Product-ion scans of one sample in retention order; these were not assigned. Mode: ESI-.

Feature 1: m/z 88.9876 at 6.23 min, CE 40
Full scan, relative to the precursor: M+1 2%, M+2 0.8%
++++, over 50%: 88.9876, 60.9924.

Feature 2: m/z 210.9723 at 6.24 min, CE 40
++++, over 50%: 138.9873. +++, 20 to 50%: 164.0718, 147.0452, 120.9768, 72.9926. ++, 5 to 20%: 72.0845, 72.0087.

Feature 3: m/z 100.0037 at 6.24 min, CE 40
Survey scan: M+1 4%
++++, over 50%: 72.9925. +, up to 5%: 100.0037.

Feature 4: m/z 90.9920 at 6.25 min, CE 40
++++, over 50%: 90.9921, 65.0140. +++, 20 to 50%: 72.9923, 62.9967, 60.9926.

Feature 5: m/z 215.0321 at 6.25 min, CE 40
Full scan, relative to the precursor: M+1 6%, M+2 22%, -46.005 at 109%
++++, over 50%: 88.9876. +++, 20 to 50%: 72.9928. ++, 5 to 20%: 189.7441, 181.4005, 160.3558, 125.4100, 101.3821, 92.0818, 50.6279.

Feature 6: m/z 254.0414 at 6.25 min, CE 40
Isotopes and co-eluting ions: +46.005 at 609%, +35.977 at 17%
++++, over 50%: 88.9880, 76.3322, 72.8974, 71.5704, 59.8677, 56.1631.

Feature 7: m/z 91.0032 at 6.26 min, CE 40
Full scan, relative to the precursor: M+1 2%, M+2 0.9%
++++, over 50%: 72.9925, 65.0141, 62.9969, 61.9958, 60.9924. +++, 20 to 50%: 72.0431.

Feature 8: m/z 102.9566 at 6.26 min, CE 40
++++, over 50%: 59.0131. +, up to 5%: 75.0085, 74.9969, 74.0245.

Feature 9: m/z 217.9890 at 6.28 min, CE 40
++++, over 50%: 124.0169, 79.9569. +++, 20 to 50%: 139.0401, 80.9649. ++, 5 to 20%: 146.9611, 123.0092, 118.9665. +, up to 5%: 172.9408.

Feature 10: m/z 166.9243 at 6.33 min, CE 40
++++, over 50%: 138.9296. +++, 20 to 50%: 110.9345. ++, 5 to 20%: 92.0833, 89.0501, 69.0788, 55.0175.

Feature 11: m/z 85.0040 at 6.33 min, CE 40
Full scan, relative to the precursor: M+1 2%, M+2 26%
++++, over 50%: 85.0039. ++, 5 to 20%: 57.9927.

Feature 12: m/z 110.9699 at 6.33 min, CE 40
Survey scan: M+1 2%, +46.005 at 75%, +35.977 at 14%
++++, over 50%: 68.0136, 66.0346, 65.9980.

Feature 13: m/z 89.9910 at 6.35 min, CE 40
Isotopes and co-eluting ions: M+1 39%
++++, over 50%: 60.9924. ++, 5 to 20%: 89.9911. +, up to 5%: 61.9958.

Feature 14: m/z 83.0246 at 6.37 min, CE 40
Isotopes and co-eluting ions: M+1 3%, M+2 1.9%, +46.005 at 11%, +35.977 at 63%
++++, over 50%: 83.0246. +, up to 5%: 68.0009.

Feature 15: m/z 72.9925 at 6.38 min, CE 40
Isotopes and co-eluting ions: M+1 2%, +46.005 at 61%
++++, over 50%: 72.9925. +, up to 5%: 57.0456, 50.9606.

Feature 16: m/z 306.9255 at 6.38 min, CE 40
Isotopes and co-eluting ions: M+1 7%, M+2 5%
++++, over 50%: 144.9456. +++, 20 to 50%: 90.9711. ++, 5 to 20%: 216.9305.

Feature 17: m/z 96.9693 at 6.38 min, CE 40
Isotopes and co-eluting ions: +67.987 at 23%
++++, over 50%: 78.9585. ++, 5 to 20%: 96.9691.

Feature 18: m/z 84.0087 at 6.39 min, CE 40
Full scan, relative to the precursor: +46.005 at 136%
++++, over 50%: 84.0091, 68.0011, 61.0197.

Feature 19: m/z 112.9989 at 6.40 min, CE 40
++++, over 50%: 68.9952.

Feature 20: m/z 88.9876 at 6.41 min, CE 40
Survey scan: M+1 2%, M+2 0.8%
++++, over 50%: 88.9876, 60.9924.

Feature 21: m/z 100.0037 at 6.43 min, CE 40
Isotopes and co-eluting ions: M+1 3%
++++, over 50%: 72.9925. ++, 5 to 20%: 100.0037.

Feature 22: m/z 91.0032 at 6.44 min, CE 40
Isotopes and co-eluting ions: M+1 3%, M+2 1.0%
++++, over 50%: 72.9926, 62.9968, 60.9924. +++, 20 to 50%: 65.0140, 61.9961.

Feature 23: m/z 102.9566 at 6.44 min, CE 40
++++, over 50%: 59.0132. +, up to 5%: 74.9618, 74.0245.

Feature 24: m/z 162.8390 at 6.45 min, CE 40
++++, over 50%: 162.8392. +++, 20 to 50%: 118.9929. +, up to 5%: 129.8711, 107.0247, 92.0828, 73.0289, 59.0132.

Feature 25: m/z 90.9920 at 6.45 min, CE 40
++++, over 50%: 65.0139, 62.9967, 60.9925. +++, 20 to 50%: 90.9917, 72.9928.

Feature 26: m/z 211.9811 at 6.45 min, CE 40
++++, over 50%: 72.9927. ++, 5 to 20%: 183.8064, 102.8944, 88.9879.

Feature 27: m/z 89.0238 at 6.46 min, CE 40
++++, over 50%: 60.9924.

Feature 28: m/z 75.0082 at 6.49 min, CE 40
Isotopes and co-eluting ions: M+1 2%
++++, over 50%: 75.0083. ++, 5 to 20%: 72.9925.

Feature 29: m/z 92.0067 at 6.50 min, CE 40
++++, over 50%: 65.0138. +, up to 5%: 62.9968.

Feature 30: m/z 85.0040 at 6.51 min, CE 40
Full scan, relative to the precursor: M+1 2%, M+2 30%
++++, over 50%: 85.0039. ++, 5 to 20%: 57.9927.

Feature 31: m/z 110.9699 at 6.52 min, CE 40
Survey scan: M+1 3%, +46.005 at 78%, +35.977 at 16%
++++, over 50%: 68.0138, 65.9980. +++, 20 to 50%: 110.9705, 67.0296, 61.9877.

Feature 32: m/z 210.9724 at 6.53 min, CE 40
++++, over 50%: 72.9925. +++, 20 to 50%: 138.9816, 138.9302, 96.9595, 79.0594.

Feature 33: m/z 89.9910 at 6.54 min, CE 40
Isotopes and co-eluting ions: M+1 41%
++++, over 50%: 60.9924. +, up to 5%: 89.9912, 61.9958.

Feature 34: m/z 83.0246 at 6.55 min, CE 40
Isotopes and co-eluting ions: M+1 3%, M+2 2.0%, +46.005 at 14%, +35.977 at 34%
++++, over 50%: 83.0247. +, up to 5%: 68.0010.

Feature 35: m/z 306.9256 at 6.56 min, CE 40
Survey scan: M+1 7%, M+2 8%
++++, over 50%: 144.9456. +++, 20 to 50%: 90.9711. ++, 5 to 20%: 216.9310.

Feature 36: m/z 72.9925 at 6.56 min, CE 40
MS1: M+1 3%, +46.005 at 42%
++++, over 50%: 72.9926. +, up to 5%: 71.2491.

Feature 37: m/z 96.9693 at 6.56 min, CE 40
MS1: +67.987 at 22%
++++, over 50%: 78.9585. ++, 5 to 20%: 96.9691.

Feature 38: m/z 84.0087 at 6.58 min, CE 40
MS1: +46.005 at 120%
++++, over 50%: 68.0008, 62.9002, 57.9929.

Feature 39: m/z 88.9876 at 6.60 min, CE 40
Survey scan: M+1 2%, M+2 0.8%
++++, over 50%: 88.9876, 60.9924.

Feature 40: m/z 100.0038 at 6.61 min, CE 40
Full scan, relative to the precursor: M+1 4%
++++, over 50%: 72.9925. ++, 5 to 20%: 100.0037.

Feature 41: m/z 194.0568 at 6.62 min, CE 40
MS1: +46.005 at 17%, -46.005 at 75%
++++, over 50%: 151.8663, 92.0869, 92.0822, 52.9705.

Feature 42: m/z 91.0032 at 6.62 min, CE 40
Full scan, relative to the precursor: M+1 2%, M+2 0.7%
++++, over 50%: 72.9928, 65.0139, 62.9967.

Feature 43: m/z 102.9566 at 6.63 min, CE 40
++++, over 50%: 59.0131. +, up to 5%: 75.0083, 74.9615, 57.0340.

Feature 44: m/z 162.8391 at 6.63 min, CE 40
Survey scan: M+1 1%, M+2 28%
++++, over 50%: 162.8391. ++, 5 to 20%: 118.9931. +, up to 5%: 160.9624, 66.0598.

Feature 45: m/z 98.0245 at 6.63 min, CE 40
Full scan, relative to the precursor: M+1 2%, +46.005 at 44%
++++, over 50%: 78.9586. ++, 5 to 20%: 98.0244.

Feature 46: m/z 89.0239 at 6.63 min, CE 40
++++, over 50%: 60.9925. +, up to 5%: 89.0242.

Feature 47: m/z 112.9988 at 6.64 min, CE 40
++++, over 50%: 68.9952. +, up to 5%: 84.9904.

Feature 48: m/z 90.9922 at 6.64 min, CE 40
++++, over 50%: 90.9918, 72.9926, 65.0139, 62.9968. +++, 20 to 50%: 84.9326, 61.9959, 60.9926.

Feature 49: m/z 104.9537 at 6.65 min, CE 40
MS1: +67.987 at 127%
++++, over 50%: 72.6889.

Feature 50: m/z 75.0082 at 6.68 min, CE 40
++++, over 50%: 75.0083. +, up to 5%: 72.9926, 57.9925, 52.7349.

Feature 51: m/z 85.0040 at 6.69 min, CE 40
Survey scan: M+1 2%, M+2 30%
++++, over 50%: 85.0039. ++, 5 to 20%: 57.9927.

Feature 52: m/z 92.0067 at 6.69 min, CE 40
++++, over 50%: 65.0139.

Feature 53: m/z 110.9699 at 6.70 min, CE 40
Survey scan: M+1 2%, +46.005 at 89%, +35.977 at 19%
++++, over 50%: 68.0136, 67.0295. +++, 20 to 50%: 92.0826, 65.9978, 61.9876. ++, 5 to 20%: 63.0000.

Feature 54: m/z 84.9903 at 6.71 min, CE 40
++++, over 50%: 57.9928.

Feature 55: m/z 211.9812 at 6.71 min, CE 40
++++, over 50%: 72.9926. ++, 5 to 20%: 138.1905, 119.4393, 92.0841, 88.9884, 84.1235, 81.8305, 70.5989, 66.5981, 59.7549.

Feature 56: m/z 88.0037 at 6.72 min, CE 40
++++, over 50%: 60.9924. +++, 20 to 50%: 88.0037. +, up to 5%: 55.9706.

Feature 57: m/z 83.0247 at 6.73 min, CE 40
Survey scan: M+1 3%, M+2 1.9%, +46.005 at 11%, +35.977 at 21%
++++, over 50%: 83.0247. +, up to 5%: 68.0011.

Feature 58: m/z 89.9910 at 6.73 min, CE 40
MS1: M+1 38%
++++, over 50%: 60.9924. +, up to 5%: 89.9912, 61.9958.

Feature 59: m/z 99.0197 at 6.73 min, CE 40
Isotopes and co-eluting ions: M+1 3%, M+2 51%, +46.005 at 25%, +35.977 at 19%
++++, over 50%: 72.9927. ++, 5 to 20%: 99.0197. +, up to 5%: 71.0132, 55.0295.

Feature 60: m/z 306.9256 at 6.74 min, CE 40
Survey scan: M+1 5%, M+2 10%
++++, over 50%: 144.9455. +++, 20 to 50%: 90.9710. ++, 5 to 20%: 216.9306.

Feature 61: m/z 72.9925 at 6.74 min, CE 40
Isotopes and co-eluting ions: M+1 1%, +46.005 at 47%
++++, over 50%: 72.9926. +, up to 5%: 65.9469, 65.5072.

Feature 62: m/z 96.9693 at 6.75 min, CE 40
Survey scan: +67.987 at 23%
++++, over 50%: 78.9585. ++, 5 to 20%: 96.9691.

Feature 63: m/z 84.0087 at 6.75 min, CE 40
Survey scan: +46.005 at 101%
++++, over 50%: 71.9466, 68.0010.

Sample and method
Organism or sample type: Canis lupus familiaris
MS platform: Thermo Q Exactive Orbitrap
Preparation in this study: Serum (100 µL) precipitated with 8:1:1 acetonitrile:methanol:acetone, dried, reconstituted in 0.1% formic acid; reversed-phase C18-PFP UHPLC, Q Exactive Orbitrap, positive and negative ESI separate injections.
This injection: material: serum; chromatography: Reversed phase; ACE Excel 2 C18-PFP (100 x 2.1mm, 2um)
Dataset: Canine Diabetes - Preliminary Evaluation of Testing Methods
